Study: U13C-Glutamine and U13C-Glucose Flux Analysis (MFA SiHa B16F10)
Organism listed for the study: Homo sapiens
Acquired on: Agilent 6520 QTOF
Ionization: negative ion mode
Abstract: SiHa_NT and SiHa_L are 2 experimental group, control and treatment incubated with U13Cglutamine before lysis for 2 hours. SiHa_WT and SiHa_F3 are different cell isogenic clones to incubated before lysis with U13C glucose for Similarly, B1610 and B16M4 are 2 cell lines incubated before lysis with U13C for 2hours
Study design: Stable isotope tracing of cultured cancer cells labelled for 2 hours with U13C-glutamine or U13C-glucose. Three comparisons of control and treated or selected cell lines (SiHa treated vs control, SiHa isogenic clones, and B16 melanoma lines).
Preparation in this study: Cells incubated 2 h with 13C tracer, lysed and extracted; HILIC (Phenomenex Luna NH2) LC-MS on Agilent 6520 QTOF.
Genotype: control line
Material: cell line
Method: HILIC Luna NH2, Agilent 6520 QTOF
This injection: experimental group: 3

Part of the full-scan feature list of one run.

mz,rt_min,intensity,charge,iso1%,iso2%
376.143,3.40,1.2e3,-,-,-
305.010,3.41,2.6e3,-,-,-
177.042,3.43,1.3e3,-,-,-
781.541,3.43,1.0e3,1,65,-
812.545,3.45,2.4e3,-,-,-
90.020,3.45,1.0e3,-,-,-
967.604,3.46,1.6e3,1,50,-
849.561,3.46,1.3e3,-,-,-
364.977,3.46,1.2e3,-,-,-
245.095,3.46,1.2e3,-,-,-
738.506,3.48,3.3e3,1,76,-
694.474,3.48,2.4e3,-,-,-
380.156,3.48,1.6e3,-,-,-
187.089,3.48,1.2e3,-,-,-
421.227,3.48,1.2e3,-,-,-
700.506,3.48,1.1e3,-,-,-
731.499,3.48,1.0e3,1,73,-
696.481,3.50,1.1e3,-,-,-
825.556,3.51,2.7e3,-,-,-
453.277,3.51,9.8e2,-,-,-
566.206,3.53,1.1e3,-,-,-
421.221,3.53,1.1e3,-,-,-
152.002,3.55,2.1e3,-,-,-
353.150,3.55,1.2e3,-,-,-
697.477,3.55,1.1e3,-,-,-
714.497,3.55,1.1e3,-,-,-
766.536,3.56,1.6e3,-,-,-
358.241,3.56,1.4e3,-,-,-
330.251,3.56,1.3e3,-,-,-
201.024,3.56,1.3e3,-,-,-
507.300,3.56,1.1e3,-,-,-
286.999,3.58,2.1e3,-,-,-
151.060,3.58,1.8e3,-,-,-
616.470,3.58,1.8e3,-,-,-
793.517,3.58,1.1e3,-,-,-
61.989,3.58,1.1e3,-,-,-
540.332,3.58,1.0e3,-,-,-
307.263,3.60,2.7e3,-,-,-
376.143,3.60,1.9e3,-,-,-
121.030,3.60,1.8e3,-,-,-
